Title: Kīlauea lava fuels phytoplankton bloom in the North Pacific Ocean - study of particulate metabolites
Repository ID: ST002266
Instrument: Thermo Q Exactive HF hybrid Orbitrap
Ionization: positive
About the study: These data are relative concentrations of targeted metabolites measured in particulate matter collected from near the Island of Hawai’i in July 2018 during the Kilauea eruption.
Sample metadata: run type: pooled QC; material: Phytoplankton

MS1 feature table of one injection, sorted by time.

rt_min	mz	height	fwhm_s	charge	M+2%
10.09	279.159	3.3e5	3	1	-
10.09	190.050	1.4e5	4	-	-
10.09	167.034	8.6e4	3	-	-
10.09	121.029	3.9e4	3	-	-
10.09	156.991	4.0e5	2	-	-
10.09	244.958	1.9e5	1	-	-
10.09	246.954	1.1e5	5	-	-
10.09	141.984	8.2e4	10	-	-
10.09	254.986	6.2e4	5	-	-
10.09	226.991	5.2e4	13	-	-
10.10	169.009	6.7e4	12	-	-
10.11	200.991	5.2e4	7	-	-
10.11	95.049	1.1e5	1	-	-
10.12	192.062	3.0e5	659	-	-
10.12	269.211	6.6e5	3	1	-
10.12	155.107	2.3e5	3	-	-
10.12	251.201	1.6e5	3	1	-
10.12	223.206	1.6e5	3	1	-
10.12	291.193	5.0e4	3	-	-
10.13	111.021	8.7e5	2	-	-
10.13	147.031	3.7e5	465	-	-
10.13	124.041	1.8e5	4	-	-
10.13	169.009	5.7e4	5	-	-
10.13	200.990	4.0e4	4	-	-
10.14	102.027	7.3e4	10	-	-
10.14	255.232	3.9e4	7	-	-
10.14	156.991	2.9e5	4	-	-
10.14	111.538	5.1e4	8	-	-
10.15	122.557	4.3e4	11	-	-
10.15	102.092	9.5e4	16	-	-
10.16	141.984	8.6e4	2	-	-
10.16	342.192	4.6e4	5	-	-
10.18	124.041	1.7e5	13	-	-
10.20	111.021	8.8e5	5	-	-
10.20	188.563	1.6e5	4	-	-
10.20	258.279	1.3e5	3	-	-
10.20	222.577	5.4e4	7	-	-
10.20	114.017	4.4e4	33	-	-
10.21	214.983	5.4e4	47	-	-
10.21	99.014	4.3e4	5	-	-
10.21	325.237	1.2e5	3	1	-
10.22	307.227	5.8e4	3	-	-
10.22	90.009	4.2e4	4	-	-
10.22	141.984	7.2e4	4	-	-
10.23	102.027	8.9e4	9	-	-
10.23	102.041	8.0e4	16	-	-
10.23	169.009	6.3e4	12	-	-
10.23	185.965	5.8e4	4	-	-
10.23	110.012	4.3e4	4	-	-
10.23	122.558	4.1e4	11	-	-
10.25	259.169	8.3e4	3	-	-
10.25	219.607	4.3e4	4	-	-
10.25	277.180	9.2e5	3	1	-
10.25	221.117	2.3e5	3	1	-
10.25	188.563	1.5e5	4	-	-
10.25	165.055	6.7e4	3	-	-
10.25	240.120	4.2e4	3	-	-
10.26	147.044	1.2e5	3	-	-
10.26	203.107	4.6e4	3	-	-
10.28	111.538	4.0e4	5	-	-
10.29	200.991	4.7e4	18	-	-
10.29	103.034	4.4e4	3	-	-
10.30	399.251	9.8e4	3	1	-
10.30	141.984	6.0e4	2	-	-
10.30	156.991	2.8e5	6	-	-
10.31	111.021	8.7e5	6	-	-
10.32	322.295	7.0e4	4	-	-
10.33	141.984	7.6e4	2	-	-
10.33	305.269	7.4e4	3	-	-
10.33	261.243	5.4e4	3	-	-
10.33	303.884	5.2e4	4	-	-
10.33	327.251	4.8e4	3	-	-
10.33	228.933	4.6e4	8	-	-
10.33	254.986	4.9e4	5	-	-
10.33	122.537	4.4e4	6	-	-
10.33	122.557	3.9e4	9	-	-
10.34	102.042	6.9e4	3	-	-
10.34	188.563	1.5e5	4	-	-
10.34	95.050	1.4e5	27	-	-
10.35	163.075	1.2e5	3	-	-
10.35	343.154	3.9e4	4	-	-
10.38	301.216	4.8e4	3	-	-
10.39	188.563	1.6e5	3	-	-
10.39	293.175	1.2e5	3	1	-
10.39	268.881	5.4e4	104	-	-
10.39	111.021	7.2e5	6	-	-
10.42	188.563	1.6e5	3	-	-
10.42	271.227	1.4e5	4	-	-
10.42	102.092	6.8e4	2	-	-
10.43	131.035	5.3e4	10	-	-
10.43	99.014	4.0e4	9	-	-
10.43	156.991	2.2e5	2	-	-
10.44	292.959	5.2e4	79	-	-
10.44	102.041	7.9e4	2	-	-
10.45	102.092	7.5e4	4	-	-
10.46	111.021	7.9e5	5	-	-
10.46	113.017	6.1e4	30	-	-
10.46	90.009	4.8e4	3	-	-
10.48	249.185	1.8e5	4	1	-
10.49	124.041	1.8e5	20	-	-
